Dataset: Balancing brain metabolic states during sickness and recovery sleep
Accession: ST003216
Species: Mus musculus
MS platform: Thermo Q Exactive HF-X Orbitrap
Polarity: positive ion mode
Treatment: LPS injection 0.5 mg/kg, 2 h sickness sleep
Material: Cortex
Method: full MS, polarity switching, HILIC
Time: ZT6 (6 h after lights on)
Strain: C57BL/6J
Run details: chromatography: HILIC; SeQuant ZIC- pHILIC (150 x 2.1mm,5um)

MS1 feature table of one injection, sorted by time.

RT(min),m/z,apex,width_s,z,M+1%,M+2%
9.72,156.092,3.7e5,15,-,-,-
9.72,96.044,3.7e5,9,-,-,-
9.72,131.118,3.5e5,61,-,-,-
9.72,319.124,2.6e5,7,-,-,-
9.74,277.139,4.8e6,8,1,12,-
9.74,204.087,2.2e6,9,1,8,-
9.74,186.076,1.3e6,9,1,12,-
9.74,630.070,9.1e5,9,1,22,-
9.74,290.020,7.1e5,8,-,-,-
9.74,251.041,6.6e5,8,-,-,-
9.74,234.025,4.1e5,8,-,-,-
9.74,271.027,3.8e5,9,-,-,-
9.74,131.034,3.7e5,8,-,-,-
9.74,166.071,3.3e5,9,-,-,-
9.74,248.042,3.2e5,9,-,-,-
9.76,144.066,8.0e5,9,-,-,-
9.76,239.031,6.6e5,8,-,-,-
9.76,423.078,5.8e5,5,-,-,-
9.76,405.009,3.6e5,10,-,-,-
9.76,423.130,3.0e5,9,-,-,-
9.78,324.059,1.1e6,8,-,-,-
9.78,615.154,9.5e5,9,1,18,-
9.78,639.072,8.3e5,6,-,-,-
9.78,148.072,6.3e5,9,-,-,-
9.80,384.150,1.3e6,9,1,17,-
9.80,215.102,1.0e6,8,-,-,-
9.80,506.014,8.5e5,7,-,-,-
9.80,241.049,8.3e5,8,-,-,-
9.80,282.118,6.4e5,10,-,-,-
9.80,198.076,3.9e5,8,-,-,-
9.80,604.000,3.6e5,7,-,-,-
9.80,560.090,3.5e5,5,-,-,-
9.81,450.018,1.8e6,8,1,10,-
9.81,855.065,1.3e6,7,1,26,-
9.81,235.092,7.7e5,10,-,-,-
9.81,148.097,2.9e5,84,-,-,-
9.81,315.158,2.3e5,25,-,-,-
9.83,175.083,1.1e6,8,-,-,-
9.83,776.083,9.8e5,6,1,28,-
9.83,371.036,5.9e5,7,-,-,-
9.83,212.071,5.4e5,14,-,-,-
9.83,353.062,4.7e5,6,-,-,-
9.83,611.011,4.6e5,6,-,-,-
9.83,639.124,4.0e5,11,-,-,-
9.83,697.101,3.8e5,6,-,-,-
9.83,107.007,3.6e5,8,-,-,-
9.83,107.009,3.1e5,8,-,-,-
9.83,591.037,3.0e5,5,-,-,-
9.85,569.055,4.5e6,6,1,12,-
9.85,298.096,8.4e5,9,-,-,-
9.85,231.026,3.0e5,11,-,-,-
9.85,550.040,2.7e5,5,-,-,-
9.85,186.078,2.4e5,8,-,-,-
9.87,490.073,4.7e6,7,1,10,-
9.87,250.093,1.9e6,7,1,11,-
9.87,220.004,1.3e6,7,-,-,-
9.87,164.008,1.2e6,16,-,-,-
9.87,343.012,9.6e5,6,-,-,-
9.87,710.074,8.5e5,7,-,-,-
9.87,851.093,2.6e5,5,-,-,-
9.89,194.085,5.3e6,5,-,-,-
9.89,353.114,1.1e6,7,-,-,-
9.89,212.090,6.8e5,15,-,-,-
9.89,466.020,6.7e5,6,-,-,-
9.89,631.092,6.5e5,7,-,-,-
9.89,271.105,5.6e5,9,-,-,-
9.89,180.087,5.0e5,9,-,-,-
9.89,278.124,4.4e5,10,-,-,-
9.89,142.014,3.1e5,9,-,-,-
9.91,424.064,4.7e6,7,1,7,-
9.91,565.083,1.3e6,6,-,-,-
9.91,422.978,8.4e5,6,-,-,-
9.91,221.077,4.0e5,16,-,-,-
9.91,706.102,3.8e5,5,-,-,-
9.91,372.045,2.5e5,10,-,-,-
9.93,135.102,3.2e6,11,-,-,-
9.93,247.129,1.6e6,9,1,11,-
9.93,589.029,8.6e5,5,-,-,-
9.93,305.027,8.6e5,8,-,-,-
9.93,459.009,5.3e5,9,-,-,-
9.93,299.970,4.3e5,6,-,-,-
9.93,600.028,3.5e5,6,-,-,-
9.93,687.005,3.4e5,6,-,-,-
9.93,663.060,3.2e5,5,-,-,-
9.93,143.023,2.5e5,9,-,-,-
9.95,545.987,1.6e6,7,-,-,-
9.95,448.010,3.7e5,6,-,-,-
9.95,643.963,3.0e5,6,-,-,-
9.96,502.944,3.1e6,7,1,6,-
9.96,142.029,6.4e5,7,-,-,-
9.96,379.936,5.9e5,18,-,-,-
9.96,142.040,5.8e5,11,-,-,-
9.96,117.091,2.7e5,82,-,-,-
9.96,524.926,2.3e5,4,-,-,-
9.98,317.990,1.1e6,17,-,-,-
9.98,240.003,4.0e5,8,-,-,-
9.98,600.921,2.4e5,7,-,-,-
10.00,459.902,5.9e6,10,1,5,4
10.00,124.087,3.0e6,16,-,-,-
10.00,114.066,2.8e6,29,-,-,-
10.00,465.078,5.7e5,8,-,-,-
10.00,443.942,3.9e5,11,-,-,-
10.00,248.087,3.4e5,12,-,-,-
10.02,140.011,3.9e6,9,-,-,-
10.02,679.801,3.4e5,10,-,-,-
10.02,599.835,3.0e5,16,-,-,-
10.02,247.989,2.4e5,9,-,-,-
10.04,324.059,5.7e6,9,1,10,-
10.04,116.011,2.1e6,10,-,-,-
10.04,335.073,1.3e6,8,1,13,-
10.04,97.028,6.7e5,10,-,-,-
10.04,514.837,5.6e5,9,-,-,-
10.04,481.884,4.1e5,13,-,-,-
10.04,294.938,3.7e5,8,-,-,-
10.04,636.759,3.7e5,10,-,-,-
10.04,422.036,2.4e5,7,-,-,-
10.06,338.076,2.3e6,8,1,9,-
10.06,152.128,1.7e6,402,1,8,-
10.06,81.033,1.4e6,9,-,-,-
10.06,274.948,1.1e6,11,-,-,-
10.06,433.886,5.5e5,12,-,-,-
10.06,127.039,5.1e5,10,-,-,-
10.06,120.966,4.7e5,12,-,-,-
10.06,181.071,4.4e5,9,-,-,-
10.06,399.904,3.3e5,9,-,-,-
10.06,641.935,2.3e5,9,-,-,-
10.08,400.900,1.3e6,9,-,-,-
10.08,620.799,3.0e5,9,-,-,-
10.08,400.970,2.9e5,8,-,-,-
10.10,439.912,3.0e5,17,-,-,-
10.10,380.910,3.0e5,11,-,-,-
10.11,130.050,5.7e6,42,-,-,-
10.11,203.053,3.3e6,9,1,7,-
10.11,438.842,7.7e5,11,-,-,-
10.11,494.847,5.5e5,12,-,-,-
10.11,244.079,4.9e5,9,-,-,-
10.11,383.115,3.9e5,10,-,-,-
10.11,437.133,3.8e5,9,-,-,-
10.11,540.833,3.8e5,9,-,-,-
10.11,205.082,3.6e5,7,-,-,-
10.11,414.882,2.8e5,12,-,-,-
10.11,218.943,2.6e5,12,-,-,-
10.13,194.085,4.9e6,8,-,-,-
10.13,193.998,2.8e6,12,-,-,-
10.13,336.894,2.2e6,15,1,5,-
10.13,216.086,1.4e6,7,1,8,-
10.13,654.770,4.9e5,10,-,-,-
10.13,556.793,3.9e5,12,-,-,-
10.13,353.920,3.0e5,12,-,-,-
10.15,256.928,1.2e6,23,-,-,-
10.15,316.904,6.5e5,27,-,-,-
10.15,278.063,5.8e5,10,-,-,-
10.15,402.056,4.4e5,8,-,-,-
10.15,382.959,2.9e5,7,-,-,-
10.17,109.028,1.5e6,15,-,-,-
10.17,358.876,2.5e5,18,-,-,-
10.19,193.998,2.6e6,4,-,-,-
10.19,285.121,1.0e6,15,1,12,-
10.19,562.154,1.0e6,9,1,23,-
10.19,482.198,3.1e5,8,-,-,-
10.19,152.055,2.4e5,8,-,-,-
10.21,223.075,3.3e6,4,-,-,-
10.21,144.102,2.4e6,8,1,7,-
10.21,84.081,3.3e5,8,-,-,-
10.23,194.084,4.9e6,75,-,-,-
10.23,128.107,3.4e6,29,-,-,-
10.23,112.050,3.0e6,9,-,-,-
10.23,588.086,3.2e5,7,-,-,-
10.24,122.081,3.5e6,24,-,-,-
10.24,132.102,2.0e6,18,-,-,-
10.24,88.112,1.1e6,92,-,-,-
10.24,346.041,8.6e5,9,1,11,-
10.24,219.134,4.5e5,8,-,-,-
10.24,116.107,4.1e5,15,-,-,-
10.24,623.031,3.7e5,9,-,-,-
10.24,469.049,3.3e5,8,-,-,-
10.24,245.056,2.7e5,10,-,-,-
10.24,276.155,2.3e5,9,-,-,-
10.26,223.075,5.4e6,7,1,7,4
10.26,268.102,1.2e6,9,1,8,-
10.26,134.027,3.2e5,8,-,-,-
10.26,212.103,2.6e5,25,-,-,-
10.28,165.088,3.5e6,11,-,-,-
10.28,88.022,2.7e5,8,-,-,-
10.30,193.998,2.9e6,6,-,-,-
10.30,191.066,1.2e6,9,-,-,-
10.30,278.909,2.6e5,19,-,-,-
10.32,190.050,5.0e5,97,-,-,-
10.32,338.886,2.7e5,19,-,-,-
10.34,219.005,1.0e6,9,-,-,-
10.34,283.019,7.2e5,9,-,-,-
10.34,237.016,5.0e5,9,-,-,-
10.34,313.029,3.0e5,9,-,-,-
10.36,243.026,1.7e6,9,1,5,-
10.36,261.037,1.0e6,9,-,-,-
10.38,303.047,1.3e6,8,1,9,-
10.38,198.943,2.6e5,16,-,-,-
10.40,176.962,2.1e6,23,-,-,-
10.40,343.040,3.1e5,7,-,-,-
10.40,142.948,2.8e5,18,-,-,-
10.41,273.037,3.6e5,12,-,-,-
10.43,405.009,5.8e6,9,1,9,3
10.43,584.088,1.8e6,8,1,20,5
10.43,580.973,7.8e5,9,1,14,-
10.43,589.044,7.1e5,8,1,16,-
10.43,426.991,6.5e5,9,-,-,-
10.43,97.028,6.5e5,10,-,-,-
10.43,502.986,4.7e5,9,-,-,-
10.43,665.039,3.2e5,8,-,-,-
10.45,122.081,3.2e6,8,-,-,-
10.47,291.130,3.1e6,8,1,9,-
10.51,346.126,5.7e5,8,-,-,-
10.51,453.084,2.8e5,10,-,-,-
10.53,529.985,6.9e5,9,-,-,-
10.53,871.060,4.8e5,7,1,25,-
10.53,683.966,3.3e5,8,-,-,-
10.53,529.972,3.2e5,9,-,-,-
10.53,768.067,3.1e5,7,-,-,-
10.55,386.047,2.5e6,10,1,9,-
10.55,727.123,2.2e6,8,1,21,-
10.55,427.095,9.8e5,8,1,13,-
10.55,442.042,6.8e5,9,-,-,-
10.55,422.036,5.9e5,14,-,-,-
10.55,522.008,5.1e5,9,-,-,-
10.55,365.062,4.5e5,9,-,-,-
10.55,262.050,3.2e5,28,-,-,-
10.55,91.015,3.1e5,8,-,-,-
10.55,91.016,2.4e5,9,-,-,-
10.57,540.029,1.5e6,9,1,14,-
10.57,402.021,3.3e5,10,-,-,-
10.57,581.985,3.2e5,9,-,-,-
10.58,122.081,3.2e6,15,-,-,-
10.58,234.077,4.9e5,35,-,-,-
10.58,538.083,4.3e5,8,1,21,-
10.60,128.107,2.6e6,11,-,-,-
10.60,562.011,4.4e5,10,-,-,-
10.62,243.074,1.3e6,10,1,9,-
10.62,624.094,2.4e5,8,-,-,-
10.64,265.056,2.3e5,8,-,-,-
10.66,320.108,2.8e5,7,-,-,-
10.66,128.071,2.7e5,14,-,-,-
10.68,225.016,2.8e6,7,-,-,-
10.68,127.039,2.4e6,7,1,6,-
10.68,207.005,1.2e6,7,-,-,-
10.68,242.642,1.0e6,10,2,21,-
10.68,243.026,8.0e5,8,-,-,-
10.68,298.992,4.5e5,7,-,-,-
10.68,109.028,3.9e5,7,-,-,-
10.68,744.082,3.8e5,8,-,-,-
10.70,278.063,3.6e6,8,1,6,-
10.70,283.019,3.2e6,7,1,5,-
10.70,521.066,1.4e6,6,-,-,-
10.70,339.014,4.9e5,6,-,-,-
10.70,372.544,3.3e5,6,-,-,-
10.70,543.048,3.0e5,5,-,-,-
10.70,364.100,2.9e5,7,-,-,-
10.72,263.087,1.9e6,7,1,8,-
10.72,205.118,5.5e5,7,-,-,-
10.72,458.982,5.1e5,7,-,-,-
10.72,205.003,5.0e5,7,-,-,-
10.72,375.114,4.4e5,9,-,-,-
10.72,478.956,3.2e5,7,-,-,-
10.72,418.990,2.5e5,8,-,-,-
10.74,327.079,2.5e6,5,-,-,-
10.74,437.000,2.1e6,8,-,-,-
10.74,408.161,1.1e6,6,-,-,-
10.74,343.053,7.0e5,3,-,-,-
10.74,254.948,5.3e5,9,-,-,-
10.74,236.938,4.4e5,10,-,-,-
10.75,114.066,2.4e6,178,-,-,-
10.75,552.844,2.4e6,4,-,-,-
10.75,374.916,1.3e6,4,-,-,-
10.75,550.880,8.3e5,4,-,-,-
10.75,102.055,8.0e5,8,-,-,-
10.75,394.891,7.4e5,4,-,-,-
10.75,612.964,5.1e5,5,-,-,-
10.75,241.082,3.7e5,7,-,-,-
10.75,621.568,3.1e5,3,-,-,-
10.75,271.975,3.0e5,5,-,-,-
10.75,214.927,3.0e5,10,-,-,-
10.75,538.162,2.9e5,83,-,-,-
10.75,76.274,2.8e5,7,-,-,-
10.77,128.107,2.9e6,51,-,-,-
10.77,124.087,2.7e6,58,-,-,-
10.77,84.044,2.7e6,8,-,-,-
10.77,287.087,1.2e6,7,-,-,-
10.77,76.273,3.9e5,7,-,-,-
10.77,104.107,3.3e5,7,-,-,-
10.77,269.076,3.0e5,4,-,-,-
10.79,212.071,4.0e5,27,-,-,-
10.79,621.442,3.0e5,11,-,-,-
10.81,88.039,5.0e5,10,-,-,-
10.83,280.993,5.8e6,18,-,-,-
10.83,176.966,4.8e6,8,-,-,-
10.83,352.991,2.0e6,12,-,-,-
10.83,415.931,2.0e6,11,-,-,-
10.83,176.957,1.6e6,10,-,-,-
10.83,327.008,1.0e6,17,-,-,-
10.83,140.949,4.0e5,4,-,-,-
10.83,517.429,3.1e5,9,-,-,-
10.85,374.904,2.7e6,11,1,18,12
10.85,194.982,2.6e6,16,-,-,-
10.85,95.997,2.4e6,6,-,-,-
10.85,239.967,1.9e6,18,-,-,-
10.85,257.977,1.7e6,17,-,-,-
10.85,721.889,7.3e5,10,-,-,-
10.85,80.973,6.8e5,7,-,-,-
10.85,882.830,4.8e5,11,-,-,-
10.85,897.853,4.5e5,13,-,-,-
10.85,78.317,3.9e5,6,-,-,-
10.85,123.040,3.6e5,25,-,-,-
10.87,550.868,3.5e6,11,1,20,-
10.87,140.011,1.8e6,14,-,-,-
10.87,194.995,1.6e6,17,-,-,-
10.87,726.831,1.3e6,10,-,-,-
10.87,545.925,1.1e6,12,-,-,-
10.87,282.991,9.4e5,10,-,-,-
10.87,132.223,8.1e5,12,-,-,-
10.87,177.658,7.2e5,19,-,-,-
10.87,132.224,6.8e5,11,-,-,-
10.87,176.289,6.6e5,14,-,-,-
10.87,78.316,5.2e5,8,-,-,-
10.87,581.810,4.7e5,7,-,-,-
10.87,572.815,4.4e5,14,-,-,-
10.87,351.015,4.3e5,10,-,-,-
10.87,212.120,4.1e5,62,-,-,-
10.87,172.097,3.6e5,39,-,-,-
10.87,354.871,3.6e5,16,-,-,-
10.87,167.107,3.2e5,46,-,-,-
10.88,88.232,5.9e6,13,-,-,-
10.88,195.001,4.5e6,20,-,-,-
10.88,552.856,2.3e6,16,-,-,-
10.88,392.914,1.3e6,10,-,-,-
10.88,728.820,8.6e5,12,-,-,-
10.88,97.005,8.2e5,16,-,-,-
10.88,902.795,6.7e5,6,-,-,-
10.88,315.941,4.7e5,13,-,-,-
10.88,735.072,3.6e5,10,-,-,-
10.90,352.945,2.5e6,12,-,-,-
10.90,352.884,1.7e6,16,-,-,-
10.90,238.038,8.4e5,9,-,-,-
10.90,193.982,5.5e5,9,-,-,-
10.90,159.964,4.7e5,9,-,-,-
10.90,881.830,4.1e5,19,-,-,-
10.90,119.085,4.0e5,101,-,-,-
10.90,291.082,3.3e5,9,-,-,-
10.90,117.091,2.8e5,14,-,-,-
10.92,376.893,2.8e6,23,-,-,-
10.92,194.020,2.7e6,17,-,-,-
10.92,352.914,8.5e5,10,-,-,-
10.92,281.994,5.6e5,13,-,-,-
10.92,193.214,3.7e5,21,-,-,-
10.94,352.877,9.6e5,11,-,-,-
10.94,176.936,6.5e5,16,-,-,-
10.94,308.081,5.6e5,7,-,-,-
10.94,176.948,5.3e5,16,-,-,-
10.96,307.083,5.2e6,9,2,28,-
10.96,176.928,7.0e5,20,-,-,-
10.96,613.158,6.5e5,10,-,-,-
10.96,277.103,4.5e5,7,-,-,-
10.96,176.999,4.1e5,11,-,-,-
10.96,309.094,3.2e5,31,-,-,-
11.00,176.958,1.3e6,7,-,-,-
11.00,393.920,8.0e5,26,-,-,-
11.00,709.934,6.4e5,26,-,-,-
11.00,710.076,6.3e5,6,-,-,-
11.00,212.089,5.4e5,12,-,-,-
11.00,410.946,4.0e5,19,-,-,-
11.00,193.986,3.9e5,11,-,-,-
11.00,166.144,3.0e5,8,-,-,-
11.00,419.315,2.7e5,13,-,-,-
11.01,193.993,2.5e6,9,-,-,-
11.01,240.142,3.7e5,20,-,-,-
11.01,151.096,3.2e5,49,-,-,-
11.03,621.443,4.7e5,27,-,-,-
11.03,327.253,3.3e5,31,-,-,-
11.03,114.055,3.0e5,17,-,-,-
11.03,129.110,2.5e5,27,-,-,-
11.03,331.002,2.3e5,70,-,-,-
11.05,176.991,4.5e6,22,-,-,-
11.05,176.953,3.4e6,6,-,-,-
11.05,260.197,3.0e6,10,1,17,-
11.05,109.076,3.6e5,13,-,-,-
11.05,284.294,3.2e5,12,-,-,-
11.05,245.077,2.4e5,9,-,-,-
11.05,131.053,2.4e5,40,-,-,-
11.07,171.149,3.8e5,17,-,-,-
11.07,213.094,3.6e5,11,-,-,-
11.07,150.055,3.4e5,58,-,-,-
11.07,89.071,2.7e5,12,-,-,-
11.09,126.103,1.6e6,12,-,-,-
11.09,263.087,9.2e5,10,-,-,-
11.09,74.096,6.6e5,51,-,-,-
11.09,544.457,3.9e5,47,-,-,-
11.09,90.091,3.3e5,50,-,-,-
11.11,714.642,4.7e5,10,-,-,-
11.11,207.124,3.7e5,13,-,-,-
11.13,249.072,4.8e5,8,-,-,-
11.13,176.995,2.9e5,10,-,-,-
11.13,610.184,2.7e5,26,-,-,-
